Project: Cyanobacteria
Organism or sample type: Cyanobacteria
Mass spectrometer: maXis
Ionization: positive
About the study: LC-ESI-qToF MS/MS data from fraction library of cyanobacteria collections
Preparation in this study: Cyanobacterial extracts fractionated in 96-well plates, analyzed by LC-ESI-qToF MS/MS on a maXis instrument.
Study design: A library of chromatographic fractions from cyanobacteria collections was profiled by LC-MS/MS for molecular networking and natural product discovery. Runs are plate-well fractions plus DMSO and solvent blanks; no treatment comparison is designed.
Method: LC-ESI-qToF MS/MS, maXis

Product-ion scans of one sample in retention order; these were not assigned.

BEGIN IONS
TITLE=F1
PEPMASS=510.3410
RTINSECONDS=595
90.891 6
139.150 6
158.966 5
217.085 6
223.163 6
280.882 5
281.116 6
306.885 7
351.232 6
360.242 6
373.712 5
401.288 6
419.321 6
441.297 6
443.251 6
464.525 6
469.376 6
477.536 10
479.386 8
492.549 8
499.362 7
499.882 6
508.354 8
508.364 6
508.582 43
508.741 6
508.840 5
510.347 100
END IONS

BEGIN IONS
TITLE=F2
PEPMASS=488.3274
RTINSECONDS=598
101.002 6
147.013 5
158.966 5
174.924 5
199.120 5
221.254 5
226.945 4
232.135 5
252.873 4
256.032 5
276.158 8
288.919 5
337.759 5
353.032 4
354.885 5
391.294 4
422.898 4
439.842 4
442.208 6
445.109 4
449.386 4
451.337 5
477.333 10
485.353 10
485.865 6
486.398 6
488.331 100
END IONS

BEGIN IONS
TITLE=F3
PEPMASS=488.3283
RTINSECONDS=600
121.031 5
216.926 7
238.141 7
276.158 5
288.929 5
314.238 6
316.837 5
319.190 4
342.800 5
361.182 4
376.893 5
391.267 5
419.306 6
447.325 4
449.120 5
452.983 5
461.786 4
467.381 4
475.523 4
477.348 6
485.356 6
486.111 7
486.347 5
486.791 5
488.331 100
END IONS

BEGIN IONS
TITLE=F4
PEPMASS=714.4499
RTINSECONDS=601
106.950 3
113.959 3
158.968 3
226.951 8
277.104 11
307.155 3
309.164 2
346.238 4
362.929 4
379.240 3
379.886 3
383.967 3
414.302 3
442.865 3
470.284 2
471.291 5
475.267 20
476.267 10
534.854 3
668.447 13
669.456 6
670.450 4
673.432 5
674.437 4
711.557 3
712.474 3
712.715 4
714.457 100
END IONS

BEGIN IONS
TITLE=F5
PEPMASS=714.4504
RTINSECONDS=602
111.079 4
175.124 5
226.953 10
277.107 12
316.660 4
342.800 5
349.291 4
360.260 5
362.932 4
376.246 5
443.888 5
455.317 4
475.269 25
476.284 7
477.276 7
479.329 4
488.383 5
581.843 5
638.004 4
653.771 5
659.100 4
668.450 18
668.598 4
669.451 6
673.428 9
674.420 5
711.556 5
714.453 100
END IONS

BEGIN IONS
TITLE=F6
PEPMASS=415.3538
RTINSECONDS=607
88.988 4
99.079 4
107.088 4
107.970 3
133.101 4
147.083 4
149.023 4
149.098 3
153.069 3
159.119 3
170.028 6
171.005 4
175.113 5
193.200 3
201.127 4
211.145 4
229.158 4
229.209 4
243.178 5
258.945 4
293.177 3
301.138 9
341.306 4
361.285 4
397.348 3
398.303 4
413.269 23
415.357 100
END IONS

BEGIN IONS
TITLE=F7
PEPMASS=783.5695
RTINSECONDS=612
262.181 2
301.138 7
302.142 3
391.283 6
392.310 3
393.296 100
394.300 25
395.305 5
413.265 57
414.268 9
END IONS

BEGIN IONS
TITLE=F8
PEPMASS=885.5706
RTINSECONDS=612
158.963 2
226.951 5
301.143 4
413.263 34
414.269 8
494.566 22
495.298 100
495.569 12
496.301 28
497.303 10
498.896 3
513.315 2
885.567 5
END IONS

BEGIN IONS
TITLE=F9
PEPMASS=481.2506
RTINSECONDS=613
127.898 2
147.118 2
171.007 2
179.134 2
189.020 3
204.985 3
232.765 2
235.971 2
249.176 2
256.262 2
263.053 2
285.335 3
301.134 3
302.141 2
335.873 2
341.073 2
343.905 2
404.754 2
412.944 2
413.162 2
413.265 100
413.397 3
414.268 25
415.273 6
416.271 2
423.224 2
478.495 2
479.366 3
END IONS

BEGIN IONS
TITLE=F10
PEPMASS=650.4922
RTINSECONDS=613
206.117 2
226.952 2
239.155 2
252.191 3
263.128 4
264.271 2
321.819 2
383.723 2
394.261 3
394.296 3
404.285 4
405.282 2
413.264 4
417.893 2
422.233 3
422.287 100
423.291 23
424.293 7
425.918 2
560.249 2
604.375 2
647.772 3
648.435 3
650.496 18
END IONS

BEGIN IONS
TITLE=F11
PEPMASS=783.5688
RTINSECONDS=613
139.053 7
226.953 8
262.176 10
263.178 7
271.153 8
301.147 16
304.144 7
359.726 8
366.904 8
372.108 8
391.281 23
391.317 12
392.313 33
393.296 100
393.394 7
394.301 42
395.293 9
396.309 8
412.236 7
413.265 100
414.268 38
422.277 9
445.927 8
498.895 7
579.452 7
652.898 7
779.577 9
780.575 7
END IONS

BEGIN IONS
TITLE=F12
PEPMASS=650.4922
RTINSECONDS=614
221.038 3
239.156 2
252.194 2
253.194 3
263.125 4
278.282 2
304.905 2
368.390 4
394.260 2
404.277 5
414.286 3
420.228 3
422.288 100
423.290 19
424.295 6
449.360 2
647.424 4
648.439 3
648.475 2
650.496 22
END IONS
